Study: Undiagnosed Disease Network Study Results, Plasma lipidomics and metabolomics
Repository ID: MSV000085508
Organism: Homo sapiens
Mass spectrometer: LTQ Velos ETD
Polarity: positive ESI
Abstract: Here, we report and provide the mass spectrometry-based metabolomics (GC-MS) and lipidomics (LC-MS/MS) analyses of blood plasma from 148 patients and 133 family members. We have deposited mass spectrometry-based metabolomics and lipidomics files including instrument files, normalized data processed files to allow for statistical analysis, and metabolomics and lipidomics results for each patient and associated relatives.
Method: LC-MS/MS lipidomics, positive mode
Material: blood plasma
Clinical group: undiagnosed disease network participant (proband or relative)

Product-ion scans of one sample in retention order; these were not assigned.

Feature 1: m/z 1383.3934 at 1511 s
341.1718 3
355.0898 11
429.0370 6
429.9980 6
503.1367 4
1100.9899 4
1112.3984 5
1113.1813 5
1174.8718 7
1188.5057 4
1245.1462 3
1263.0016 26
1276.2030 3
1277.1108 19
1296.0239 5
1333.9563 3
1335.0532 100
1350.9784 60
1366.9126 31

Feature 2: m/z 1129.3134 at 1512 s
147.0654 32
149.0447 62
207.0319 29
221.0840 100
222.0848 18
223.0804 10
225.0427 48
226.0422 7
239.0944 21
266.9984 29
281.0509 85
282.0513 25
283.0482 18
285.0090 25
299.0612 40
300.0624 15
301.0584 10
326.9646 9
341.0173 72
342.0177 24
343.0150 25
344.9759 10
355.0691 80
356.0698 30
357.0674 22
359.0283 36
360.0276 13
361.0258 11
400.9835 19
401.9845 7
402.9823 12
415.0359 18
416.0363 10
417.0342 12
429.0887 13
430.0898 8

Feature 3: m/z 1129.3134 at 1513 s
147.0654 33
149.0446 56
167.0551 6
207.0320 30
208.0326 5
209.0110 6
221.0840 100
222.0849 21
225.0425 50
226.0428 8
239.0947 20
266.9986 30
267.9986 7
281.0508 85
282.0511 27
285.0092 30
286.0093 8
295.1028 5
299.0610 42
300.0618 10
324.9866 6
326.9647 11
341.0174 81
342.0179 31
344.9753 11
355.0692 86
356.0702 39
359.0281 36
360.0281 15
400.9843 23
401.9847 11
415.0361 22
416.0367 11
418.9945 5
429.0876 15
430.0886 9

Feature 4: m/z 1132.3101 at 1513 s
147.0656 35
149.0446 64
150.0438 11
151.0416 13
207.0323 31
221.0841 100
222.0846 29
223.0806 31
225.0425 40
226.0424 12
227.0392 14
239.0945 21
266.9987 26
267.9983 12
268.9957 13
281.0507 69
282.0513 34
283.0480 40
285.0095 26
287.0064 12
299.0609 33
300.0617 18
301.0579 20
341.0172 56
342.0178 35
343.0153 44
355.0692 52
356.0705 39
357.0669 53
358.0677 15
359.0287 27
360.0285 18
361.0265 20
402.9819 16
415.0366 11
417.0347 16

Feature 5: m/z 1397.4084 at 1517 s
1127.1423 10
1348.1052 15
1349.1293 100

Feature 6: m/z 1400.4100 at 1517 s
163.0603 6
207.0297 5
207.0678 9
219.1677 3
223.0617 7
237.0790 100
238.0793 32
239.0754 23
240.0777 4
258.2433 3
319.2703 3
351.9334 3
941.1205 4
1003.3360 4
1042.0344 3

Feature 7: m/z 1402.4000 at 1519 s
100.0630 11
221.1198 15
237.0788 100
238.0793 39
239.0758 33
263.3144 13
288.8393 15
319.1696 11
341.2775 11
373.9377 11
392.1017 11
481.1960 12
562.3860 11
582.6952 13
677.5418 12
784.9474 11
889.7443 11
926.4391 12

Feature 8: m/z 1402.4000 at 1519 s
1128.9858 5
1130.1638 4
1131.2124 6
1351.4377 5
1352.6967 44
1353.3694 100

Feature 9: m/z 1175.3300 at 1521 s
281.0343 5
299.0844 17
342.1460 18
355.1335 5
356.2004 9
357.0044 4
382.9354 7
429.8829 21
442.5094 11
695.8032 4
762.4789 11
847.2271 7
923.8703 6
951.7823 10
965.5916 3
1012.2113 8
1059.6113 9
1068.2998 6
1084.9697 34
1087.1462 5
1115.8114 8
1117.5115 18
1124.4374 9
1125.5037 26
1126.2054 100
1130.7111 12
1135.9742 6
1144.6812 10
1146.5675 8
1157.5468 15
1160.3438 5

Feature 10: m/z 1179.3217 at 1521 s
285.1381 17
360.1310 9
470.2544 7
600.5103 25
747.5121 22
749.4044 28
764.4767 29
817.7950 8
832.4955 10
835.3965 38
906.8842 13
920.5029 15
1010.3051 8
1048.6321 28
1062.5615 14
1095.3735 45
1119.6719 28
1120.7511 14
1127.5261 20
1129.7990 22
1131.4542 13
1132.0985 39
1142.5947 6
1143.3793 12
1145.4285 15
1147.7208 10
1152.8992 10
1161.8485 100
1162.6361 57
1164.7100 13
1165.8701 14
1172.2882 8

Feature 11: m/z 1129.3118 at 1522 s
147.0659 28
149.0444 55
207.0319 23
208.0319 8
221.0840 100
222.0847 15
223.0796 11
225.0427 46
226.0418 10
239.0946 11
266.9130 7
266.9989 23
268.0011 13
281.0507 90
282.0511 26
283.0493 13
285.0095 34
299.0612 41
316.2631 6
326.9669 12
341.0168 68
342.0177 27
343.0153 24
355.0695 73
356.0706 30
357.0660 22
359.0288 29
360.0295 11
361.0274 10
400.9841 16
415.0355 11
416.0378 7
417.0329 11
425.2026 6
429.0915 15
564.1192 6

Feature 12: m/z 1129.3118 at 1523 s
136.1378 5
147.0651 35
149.0447 73
207.0320 30
208.0305 5
209.0101 9
221.0839 100
222.0851 19
225.0425 50
239.0950 22
266.9984 26
281.0508 88
282.0508 29
285.0099 27
286.0108 8
299.0613 45
324.9867 5
326.9650 18
327.9644 7
341.0173 85
342.0182 32
344.9735 9
355.0692 88
356.0699 42
359.0267 38
360.0281 15
400.9816 21
401.9875 9
415.0339 21
416.0371 12
429.0896 15
487.3258 4
492.0350 4
790.6404 4
890.9002 5
922.6677 4
